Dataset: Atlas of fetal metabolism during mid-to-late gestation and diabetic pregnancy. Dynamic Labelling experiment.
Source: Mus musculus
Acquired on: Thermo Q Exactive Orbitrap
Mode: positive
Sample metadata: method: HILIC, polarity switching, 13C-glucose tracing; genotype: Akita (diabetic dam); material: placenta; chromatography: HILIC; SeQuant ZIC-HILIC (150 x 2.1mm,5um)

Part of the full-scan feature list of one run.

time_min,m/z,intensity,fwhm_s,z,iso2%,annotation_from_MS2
5.97,128.9532,4.4e5,22,-,-,
5.97,174.1481,3.2e5,16,-,-,
5.97,262.1272,2.7e5,16,1,-,
5.97,112.0756,1.1e5,9,-,-,
6.02,190.1430,4.8e5,15,-,-,C9H20NO3+
6.02,209.0947,9.0e4,12,-,-,
6.07,162.1043,3.7e6,15,-,-,
6.07,162.1016,1.4e6,21,-,-,
6.07,162.0996,6.9e5,18,-,-,
6.07,282.1176,1.1e5,28,-,-,
6.12,162.1189,4.7e6,24,-,-,
6.12,103.0390,6.0e5,24,-,-,
6.12,85.0258,8.6e4,21,-,-,
6.17,162.1118,6.1e8,24,1,1,C7H16NO3+
6.17,163.1091,2.4e6,24,1,-,
6.17,274.0909,1.6e6,15,1,-,C11H16NO7+
6.17,310.1116,1.3e6,15,-,-,C11H20NO9+
6.17,102.0914,1.1e6,21,-,-,
6.17,332.0935,9.8e5,15,-,-,
6.17,292.1013,9.0e5,15,-,-,N-acetylneuraminate; C11H19NO9 [M+H-H2O]+
6.17,574.0923,4.5e5,12,-,-,
6.17,85.0278,1.0e5,27,-,-,
6.22,162.1053,3.5e6,24,-,-,
6.22,323.2161,2.3e6,15,1,-,C14H31N2O6+
6.22,321.2370,1.4e6,15,-,-,
6.22,162.1249,5.4e5,24,-,-,
6.22,162.0904,4.6e5,21,-,-,
6.22,160.1549,2.0e5,18,-,-,
6.22,160.1107,1.4e5,12,-,-,
6.27,160.1328,1.8e8,21,1,-,
6.27,146.1171,1.2e7,21,1,-,C7H16NO2+
6.27,102.0550,1.9e6,9,-,-,
6.27,162.1209,1.5e6,30,-,-,
6.27,161.1297,6.2e5,21,-,-,
6.27,333.0845,4.4e5,12,-,-,
6.27,290.1332,3.7e5,15,-,-,
6.27,101.0598,3.5e5,15,-,-,
6.27,169.9853,3.4e5,25,-,-,
6.31,120.0654,6.4e6,12,1,-,C4H10NO3+
6.31,108.0114,3.7e6,12,1,5,
6.31,160.1383,8.5e5,24,-,-,
6.31,74.0604,8.5e5,15,-,-,
6.31,245.0792,2.1e5,9,-,-,
6.37,126.0217,7.7e7,12,1,4,
6.37,251.0355,6.0e6,12,-,-,
6.37,112.1120,3.4e6,282,-,-,C7H14N+
6.37,148.0034,2.4e6,15,-,-,
6.37,501.0640,2.0e6,12,-,-,
6.37,626.0784,1.4e6,12,-,-,
6.37,376.0496,1.2e6,12,-,-,
6.37,144.1016,6.6e5,12,-,-,
6.37,398.0315,5.6e5,12,-,-,
6.37,773.0747,5.5e5,16,-,-,
6.37,253.0314,5.5e5,12,-,-,
6.37,127.0211,5.2e5,12,-,-,
6.37,523.0459,5.2e5,12,-,-,
6.37,273.0174,4.6e5,12,-,-,
6.37,143.0480,2.6e5,10,-,-,
6.37,127.0187,2.4e5,16,-,-,
6.37,751.0922,2.1e5,15,-,-,
6.37,775.0698,1.5e5,12,-,-,
6.37,525.0414,9.7e4,10,-,-,
6.37,648.0590,8.8e4,12,-,-,
6.42,212.0943,9.1e6,47,1,-,C7H18NO4S+
6.42,198.1230,5.6e5,10,-,-,
6.42,167.0479,3.5e5,16,-,-,
6.42,276.1542,2.7e5,16,-,-,
6.42,154.1336,1.8e5,10,-,-,
6.42,114.0913,1.5e5,90,-,-,
6.42,88.0760,9.4e4,26,-,-,
6.47,118.0862,2.1e6,16,1,-,
6.47,170.0571,9.7e4,20,-,-,
6.47,87.0443,9.0e4,19,-,-,
6.53,156.0763,8.6e6,17,1,-,C6H9N3O2 [M+H]+
6.53,110.0713,2.6e6,17,1,-,
6.53,205.0676,6.0e5,17,1,-,
6.53,178.0581,2.0e5,10,-,-,
6.53,250.0499,1.1e5,29,-,-,
6.59,234.0761,7.5e5,23,1,4,
6.59,309.1278,3.8e5,13,1,5,
6.59,206.0475,2.2e5,13,-,-,
6.59,104.0707,2.1e5,29,1,-,
6.59,331.1097,2.1e5,13,-,-,
6.59,229.1174,1.0e5,20,1,-,
6.59,192.0496,9.3e4,20,-,-,
6.59,157.0734,8.7e4,17,-,-,
6.64,203.0519,5.2e5,16,1,-,
6.64,214.0900,3.8e5,47,1,-,
6.64,406.1300,2.0e5,16,1,-,
6.64,260.0730,1.5e5,10,-,-,
6.64,272.0787,1.3e5,13,-,-,
6.70,348.0687,2.3e7,13,1,2,
6.70,370.0506,1.5e6,13,1,-,adenosine 5'-monophosphate; C10H14N5O7P [M+Na]+
6.70,176.1275,1.3e6,16,1,-,C8H18NO3+
6.70,559.1557,1.2e6,13,1,3,
6.70,136.0613,8.0e5,13,1,-,
6.70,263.0727,4.0e5,16,1,-,
6.70,695.1301,2.9e5,13,-,-,
6.70,219.0467,2.9e5,13,-,-,
6.70,84.0445,2.7e5,13,-,-,
6.70,426.0456,2.3e5,13,1,-,
6.70,276.1900,2.0e5,16,-,-,
6.70,717.1119,1.7e5,13,-,-,
6.70,392.0323,1.7e5,13,-,-,
6.70,97.0277,1.4e5,13,-,-,
6.75,147.0759,1.4e7,10,1,1,C5H10N2O3 [M+H]+
6.75,132.0651,3.2e6,10,1,1,
6.75,133.0603,7.5e5,13,1,-,
6.75,155.0422,4.3e5,13,-,-,
6.75,338.1806,1.2e5,19,1,-,
6.75,249.0528,1.2e5,9,-,-,
6.75,87.0555,9.0e4,13,-,-,
6.80,130.0496,2.2e7,25,1,1,C5H8NO3+
6.80,169.0577,1.7e6,19,1,-,C5H10N2O3 [M+Na]+
6.80,84.0447,1.5e6,13,-,-,
6.80,101.0710,7.5e5,19,1,-,
6.80,129.0656,1.8e5,19,-,-,
6.80,171.0758,1.7e5,25,-,-,
6.80,147.0698,1.4e5,19,-,-,
6.80,191.0396,1.3e5,22,-,-,
6.80,147.0711,1.2e5,16,-,-,
6.80,185.0315,8.6e4,19,-,-,
6.85,664.1133,1.2e6,16,1,6,
6.85,308.0964,5.9e5,13,-,-,
6.85,86.0603,2.1e5,19,-,-,
6.85,332.5601,1.9e5,16,2,-,
6.85,148.0729,1.6e5,19,-,-,
6.85,130.0546,1.4e5,22,-,-,
6.85,147.0820,1.1e5,19,-,-,
6.85,188.1022,1.0e5,19,-,-,
6.85,147.0806,1.0e5,16,-,-,
6.85,131.0467,8.5e4,22,-,-,
6.91,288.0734,1.4e6,12,1,-,C8H18NO8S+
6.91,290.0856,1.2e6,16,1,-,
6.91,326.1065,1.0e6,16,1,3,
6.91,110.0270,8.4e5,12,-,-,
6.91,123.0551,7.1e5,28,1,-,
6.91,348.0873,6.1e5,16,1,-,
6.91,270.0629,2.6e5,12,-,-,
6.91,310.0551,1.9e5,12,-,-,
6.91,92.0166,1.2e5,21,-,-,
6.91,168.0318,1.2e5,12,-,-,
6.96,308.0893,6.1e5,12,-,-,
6.96,330.0711,1.6e5,12,-,-,
7.06,258.1089,8.1e7,18,1,1,C8H21NO6P+
7.06,148.0598,9.7e6,15,1,-,glutamic acid; C5H9NO4 [M+H]+
7.06,104.1070,2.3e6,12,1,-,
7.06,118.0861,1.4e6,18,-,-,
7.06,102.0550,1.1e6,15,1,-,
7.06,284.1050,3.5e5,18,-,-,
7.06,362.0819,3.2e5,21,1,-,
7.06,446.1574,1.6e5,15,-,-,
7.06,79.0215,1.3e5,43,-,-,
7.06,262.1014,1.1e5,15,-,-,
7.11,280.0907,4.8e6,21,1,1,C8H20NO6P [M+Na]+
7.11,132.0831,5.6e5,18,-,-,
7.11,258.0947,5.1e5,18,-,-,
7.11,296.0645,3.8e5,18,-,-,
7.11,259.1067,2.4e5,18,-,-,
7.11,124.9985,1.9e5,18,-,-,
7.11,258.0907,1.9e5,15,-,-,
7.11,132.0668,1.8e5,18,-,-,
7.11,336.0857,1.6e5,21,-,-,
7.11,221.0176,1.3e5,21,-,-,
7.11,98.9833,8.9e4,18,-,-,
7.16,132.0764,2.2e8,18,1,-,
7.16,133.0796,1.1e7,18,1,-,
7.16,90.0552,4.0e6,18,1,-,
7.16,133.0734,2.5e6,18,1,-,
7.16,114.0661,1.7e6,18,1,-,
7.16,389.1777,6.0e5,15,-,-,
7.16,487.1964,5.9e5,15,1,-,
7.16,515.2106,4.9e5,15,-,-,
7.16,509.1782,2.9e5,15,-,-,
7.16,537.1925,2.8e5,15,-,-,
7.16,263.1452,2.7e5,12,-,-,
7.16,343.1630,2.5e5,18,-,-,
7.16,115.0502,2.3e5,18,-,-,
7.16,136.0475,1.2e5,15,-,-,
7.16,72.0556,9.1e4,15,-,-,
7.16,87.0789,9.0e4,18,-,-,
7.16,154.0581,8.7e4,15,-,-,
7.20,104.1071,1.9e6,12,-,-,
7.20,132.0710,1.4e6,18,-,-,
7.20,132.0805,9.6e5,18,-,-,
7.20,361.1635,8.2e5,15,1,-,
7.20,481.1641,4.8e5,15,1,-,
7.20,132.0689,4.7e5,12,-,-,
7.20,132.0860,1.9e5,15,-,-,
7.26,230.0949,1.4e7,18,1,4,Ergothioneine; C9H16N3O2S [M]+
7.26,186.1052,2.2e6,18,1,-,
7.26,252.0766,2.2e6,15,1,4,
7.26,459.1821,5.8e5,12,1,-,
7.26,127.0324,2.7e5,15,-,-,
7.26,129.0658,2.0e5,16,-,-,
7.26,231.0926,1.2e5,18,-,-,
7.26,441.1826,1.1e5,19,-,-,
7.31,114.0662,5.5e5,12,-,-,
7.31,268.0504,5.3e5,16,1,-,
7.31,413.1600,3.1e5,16,1,-,
